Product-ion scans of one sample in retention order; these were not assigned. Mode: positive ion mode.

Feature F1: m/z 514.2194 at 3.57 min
514.216:2 511.356:4 511.315:2 511.278:5 485.746:3 431.301:2 421.063:2 310.247:2 308.130:2 306.119:2 276.099:24 267.058:4 262.115:3 261.110:3 240.134:2 233.071:3 226.220:2 219.093:3 218.119:3 199.146:2 197.014:3 190.157:2 181.092:2 179.004:4 165.066:2 151.072:3 150.061:6 149.059:100 146.112:2 146.058:2 108.087:2 105.033:28 77.039:3

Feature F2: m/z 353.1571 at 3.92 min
353.160:100 351.177:12 349.244:4 342.699:5 337.253:5 309.249:5 300.690:5 289.175:5 283.067:4 275.027:6 274.101:6 265.118:5 265.075:4 261.118:6 245.130:8 243.164:5 221.125:14 215.021:6 214.964:6 214.164:5 213.160:5 200.044:4 197.012:10 191.106:4 162.898:4 161.136:4 150.053:6 148.906:5 145.048:5 134.072:5 127.113:6 127.054:6 119.082:5 109.060:6 107.088:5 95.083:5

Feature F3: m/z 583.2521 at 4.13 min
580.477:4 569.310:5 527.375:4 502.314:4 497.194:4 461.738:5 393.254:4 387.237:4 383.208:5 370.116:4 349.117:4 343.207:4 341.181:4 339.150:4 338.110:23 337.107:100 335.220:7 334.205:4 291.217:4 289.085:4 284.135:5 269.134:5 252.050:4 231.040:4 227.140:8 219.146:4 163.029:4 160.989:6 159.116:4 134.060:5 131.088:4 123.046:4 119.083:6 107.086:5 100.129:4 81.961:4

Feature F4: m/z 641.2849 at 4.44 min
641.288:100 639.434:8 639.372:6 550.315:6 528.697:7 471.835:7 467.922:7 453.184:12 451.177:7 415.158:8 348.212:9 338.924:7 319.105:6 301.099:7 293.961:6 285.101:7 283.099:6 264.271:6 263.081:26 259.085:8 247.080:6 245.070:44 228.134:7 228.067:17 227.129:46 227.058:70 225.090:6 217.072:7 209.047:51 197.058:5 191.039:9 169.104:6 153.021:9 132.088:6 125.097:17 107.083:9

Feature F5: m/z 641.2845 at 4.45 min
641.289:100 639.532:11 638.893:14 552.237:14 471.180:13 459.704:13 454.180:12 453.184:17 443.247:10 386.238:10 371.187:11 327.147:10 301.090:16 285.167:15 277.130:12 267.051:11 263.081:43 258.167:10 246.067:15 245.070:36 239.129:11 232.172:11 228.137:11 227.129:42 227.058:41 209.047:19 197.015:17 186.025:11 171.033:12 165.024:17 157.085:10 151.052:11 146.084:11 143.106:12 125.097:11 107.087:21

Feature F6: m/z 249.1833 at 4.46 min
249.182:100 219.064:10 209.075:17 202.006:8 195.030:16 191.058:14 188.034:5 186.020:16 180.139:19 177.127:17 164.965:18 162.005:23 153.013:10 143.085:15 133.062:21 123.080:5 115.057:14 95.041:7 84.963:20 79.053:12

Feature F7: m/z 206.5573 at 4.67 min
204.052:9 197.006:5 195.052:12 195.016:4 182.993:3 178.998:9 165.992:4 160.990:38 150.983:6 150.133:6 149.096:6 147.962:6 132.970:4 106.038:11 105.033:100 104.912:6 77.040:8

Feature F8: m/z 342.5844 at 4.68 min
285.027:6 284.031:4 283.027:36 281.031:2 269.013:2 267.017:3 265.012:6 220.987:3 212.986:4 195.009:2 194.974:4 164.995:2 163.076:7 150.985:4 150.063:8 149.060:60 132.971:3 106.036:6 105.033:100 81.033:3 77.038:11

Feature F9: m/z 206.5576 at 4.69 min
204.059:4 198.009:5 197.012:13 195.046:4 184.004:2 179.968:3 179.001:9 165.995:7 161.996:5 160.991:16 155.038:2 150.986:3 141.090:3 140.961:2 117.012:3 107.039:2 106.032:7 105.033:100 100.994:3 95.047:13 81.068:2 77.039:7

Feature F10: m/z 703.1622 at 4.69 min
410.056:4 409.055:22 408.063:13 407.058:100 391.046:6 390.044:2 389.046:21 371.080:5 285.063:7 267.055:8 249.044:6 216.022:2 215.024:13 198.013:2 197.013:23 180.006:4 179.001:29 160.991:36 149.059:29 105.033:3

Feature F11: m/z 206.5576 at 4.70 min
200.984:2 198.006:2 197.014:13 195.047:3 188.084:3 187.110:3 180.011:5 179.000:8 176.996:2 167.037:3 164.994:2 162.012:2 160.991:38 151.989:3 151.075:4 150.101:3 147.985:2 147.083:2 136.964:4 134.098:3 128.076:3 126.980:3 117.001:6 106.038:3 105.033:100 97.065:4 96.050:3 95.049:7 93.002:5 87.045:5 81.032:3 77.036:3

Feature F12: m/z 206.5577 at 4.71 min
204.970:2 197.011:22 195.047:9 187.114:5 185.095:7 180.014:4 178.999:8 162.101:3 161.995:4 160.997:15 150.984:8 150.127:2 149.122:2 148.113:3 145.839:2 139.980:3 118.009:4 109.101:4 107.044:4 106.036:8 105.033:100 98.988:6 95.049:9 94.063:8 92.985:4 81.031:4 77.039:10

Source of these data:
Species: Homo sapiens
MS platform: maXis
Material: stool
Extract: ethanol extraction
Recent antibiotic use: <1 month
Project: CMI - UVA Fecal Metabolomics 10.11.2018
MassIVE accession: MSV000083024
